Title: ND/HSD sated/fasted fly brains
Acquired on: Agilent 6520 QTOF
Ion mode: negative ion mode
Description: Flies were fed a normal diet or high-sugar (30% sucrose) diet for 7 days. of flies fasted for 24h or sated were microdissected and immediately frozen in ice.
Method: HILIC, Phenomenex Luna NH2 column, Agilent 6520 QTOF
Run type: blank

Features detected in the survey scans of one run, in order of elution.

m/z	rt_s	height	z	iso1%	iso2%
561.809	1547	6.6e2	-	-	-
614.788	1547	6.4e2	-	-	-
235.923	1547	6.1e2	-	-	-
152.933	1547	5.5e2	-	-	-
291.089	1547	5.1e2	-	-	-
212.915	1548	1.1e3	-	-	-
150.942	1548	8.1e2	-	-	-
538.804	1548	6.7e2	-	-	-
314.893	1549	1.1e3	-	-	-
285.048	1549	9.6e2	-	-	-
864.731	1549	6.1e2	-	-	-
193.053	1549	5.4e2	-	-	-
759.768	1550	1.1e3	-	-	-
699.797	1550	9.0e2	-	-	-
313.900	1550	7.9e2	-	-	-
864.738	1550	7.9e2	-	-	-
381.905	1550	6.9e2	-	-	-
175.960	1550	6.7e2	-	-	-
392.853	1550	6.3e2	-	-	-
408.873	1550	6.0e2	-	-	-
544.846	1551	7.9e2	1	45	-
786.751	1551	6.5e2	-	-	-
141.017	1551	5.6e2	-	-	-
350.913	1551	5.3e2	-	-	-
382.900	1551	5.3e2	-	-	-
863.741	1552	6.9e2	-	-	-
343.997	1552	6.8e2	-	-	-
556.808	1552	5.5e2	-	-	-
255.235	1553	9.1e2	-	-	-
168.964	1553	7.8e2	-	-	-
271.879	1553	7.1e2	-	-	-
491.801	1553	6.5e2	-	-	-
320.885	1553	6.4e2	-	-	-
621.825	1554	9.2e2	-	-	-
432.830	1554	9.0e2	-	-	-
198.998	1554	8.9e2	-	-	-
337.064	1554	8.1e2	-	-	-
208.070	1554	7.7e2	-	-	-
613.781	1554	6.8e2	-	-	-
209.070	1554	6.3e2	-	-	-
216.915	1554	6.2e2	-	-	-
397.041	1554	5.9e2	-	-	-
543.848	1554	5.8e2	-	-	-
604.806	1554	5.8e2	-	-	-
355.852	1554	5.2e2	-	-	-
595.806	1555	9.9e2	-	-	-
516.807	1555	9.5e2	-	-	-
295.887	1555	7.7e2	-	-	-
366.886	1555	5.6e2	-	-	-
942.725	1555	5.1e2	-	-	-
559.807	1556	6.6e2	-	-	-
175.957	1556	6.3e2	-	-	-
631.798	1556	5.8e2	-	-	-
372.967	1556	5.6e2	-	-	-
438.881	1556	5.5e2	-	-	-
492.800	1557	8.0e2	-	-	-
698.759	1558	5.6e2	-	-	-
742.766	1558	5.6e2	-	-	-
157.124	1559	9.1e2	-	-	-
735.769	1559	8.7e2	-	-	-
701.799	1559	8.4e2	-	-	-
837.746	1559	6.5e2	-	-	-
555.815	1559	5.6e2	-	-	-
345.009	1559	5.2e2	-	-	-
550.767	1560	1.0e3	-	-	-
561.815	1560	6.4e2	-	-	-
174.061	1560	5.5e2	-	-	-
641.783	1561	5.2e2	-	-	-
778.769	1561	5.2e2	-	-	-
431.834	1562	9.3e2	-	-	-
613.788	1562	7.6e2	-	-	-
319.890	1562	7.3e2	-	-	-
177.041	1562	6.5e2	-	-	-
364.892	1563	1.1e3	-	-	-
276.879	1563	9.2e2	-	-	-
255.234	1563	6.7e2	-	-	-
623.827	1563	5.9e2	-	-	-
865.736	1563	5.8e2	-	-	-
248.971	1563	5.2e2	-	-	-
716.760	1564	9.4e2	-	-	-
408.823	1564	8.5e2	-	-	-
443.872	1564	6.9e2	-	-	-
762.765	1564	6.9e2	-	-	-
356.988	1564	5.3e2	-	-	-
956.969	1565	1.2e3	-	-	-
595.798	1565	1.1e3	-	-	-
968.007	1565	9.3e2	-	-	-
98.953	1565	9.1e2	-	-	-
400.863	1565	7.0e2	-	-	-
235.920	1565	6.8e2	-	-	-
287.911	1565	6.0e2	-	-	-
296.878	1565	5.6e2	-	-	-
320.889	1565	5.5e2	-	-	-
624.818	1565	5.1e2	-	-	-
295.890	1566	6.9e2	-	-	-
171.140	1566	5.9e2	-	-	-
512.803	1566	5.8e2	-	-	-
176.981	1567	8.1e2	-	-	-
313.906	1567	7.4e2	-	-	-
150.943	1567	7.3e2	-	-	-
340.899	1567	7.1e2	-	-	-
208.073	1567	5.7e2	-	-	-
176.933	1568	1.0e3	-	-	-
708.778	1568	8.4e2	-	-	-
554.816	1569	1.2e3	-	-	-
134.974	1569	8.9e2	-	-	-
312.986	1569	8.1e2	-	-	-
252.923	1569	7.5e2	-	-	-
812.749	1569	7.2e2	-	-	-
373.859	1569	6.6e2	-	-	-
702.795	1569	6.3e2	-	-	-
209.934	1569	5.7e2	-	-	-
217.004	1569	5.3e2	-	-	-
690.762	1569	5.3e2	-	-	-
362.900	1569	5.1e2	-	-	-
254.957	1570	6.5e2	-	-	-
350.911	1570	6.4e2	-	-	-
143.107	1570	6.2e2	-	-	-
155.061	1571	1.2e3	-	-	-
348.857	1571	1.1e3	-	-	-
94.982	1571	7.0e2	-	-	-
786.760	1571	6.7e2	-	-	-
613.778	1571	6.3e2	-	-	-
198.997	1572	1.1e3	-	-	-
337.061	1572	8.0e2	-	-	-
291.089	1572	6.5e2	-	-	-
276.882	1573	1.0e3	-	-	-
276.928	1573	9.2e2	-	-	-
287.916	1573	7.3e2	-	-	-
432.931	1573	5.9e2	-	-	-
174.058	1573	5.5e2	-	-	-
725.795	1573	5.3e2	-	-	-
510.908	1573	5.2e2	-	-	-
356.852	1573	5.2e2	-	-	-
312.979	1574	7.0e2	-	-	-
356.991	1574	6.4e2	-	-	-
345.012	1574	5.8e2	-	-	-
984.001	1575	8.2e2	-	-	-
313.903	1575	7.1e2	-	-	-
736.768	1575	7.0e2	-	-	-
492.803	1575	6.7e2	-	-	-
624.818	1575	5.9e2	-	-	-
390.860	1575	5.9e2	-	-	-
432.830	1576	8.5e2	-	-	-
674.798	1576	7.1e2	-	-	-
417.875	1576	6.0e2	-	-	-
314.890	1577	1.0e3	-	-	-
543.943	1577	7.8e2	-	-	-
491.803	1577	6.2e2	-	-	-
538.803	1577	6.1e2	-	-	-
329.026	1577	6.0e2	-	-	-
820.735	1577	5.1e2	-	-	-
212.914	1578	1.1e3	-	-	-
581.813	1578	9.3e2	-	-	-
672.750	1578	6.9e2	-	-	-
254.955	1578	6.4e2	-	-	-
630.796	1579	8.3e2	-	-	-
381.908	1579	7.4e2	-	-	-
276.932	1579	6.9e2	-	-	-
762.763	1579	6.7e2	-	-	-
134.971	1580	5.3e2	-	-	-
743.760	1580	5.2e2	-	-	-
807.989	1580	5.1e2	-	-	-
742.756	1581	6.3e2	-	-	-
863.743	1581	5.6e2	-	-	-
362.900	1581	5.2e2	-	-	-
196.904	1582	1.2e3	-	-	-
491.799	1585	5.9e2	-	-	-
287.914	1586	1.0e3	-	-	-
432.834	1586	8.5e2	-	-	-
593.780	1586	6.3e2	-	-	-
865.742	1586	5.3e2	-	-	-
198.951	1587	6.5e2	-	-	-
253.020	1588	1.2e3	-	-	-
138.936	1588	1.1e3	-	-	-
595.794	1588	9.6e2	-	-	-
176.929	1588	8.1e2	-	-	-
442.013	1588	7.8e2	-	-	-
134.974	1588	7.3e2	-	-	-
337.060	1588	7.1e2	-	-	-
366.886	1588	7.0e2	-	-	-
348.859	1588	7.0e2	-	-	-
434.971	1588	6.8e2	-	-	-
330.851	1588	5.9e2	-	-	-
778.772	1588	5.6e2	-	-	-
198.999	1589	1.1e3	-	-	-
598.817	1589	7.5e2	-	-	-
137.935	1590	1.1e3	-	-	-
672.758	1590	5.6e2	-	-	-
199.001	1591	9.0e2	-	-	-
330.847	1592	8.1e2	-	-	-
806.757	1592	5.5e2	-	-	-
356.843	1592	5.1e2	-	-	-
621.821	1593	8.7e2	-	-	-
381.906	1593	7.7e2	-	-	-
276.881	1593	6.8e2	-	-	-
492.803	1593	5.5e2	-	-	-
597.816	1594	8.6e2	-	-	-
362.892	1594	5.7e2	-	-	-
254.904	1595	1.1e3	-	-	-
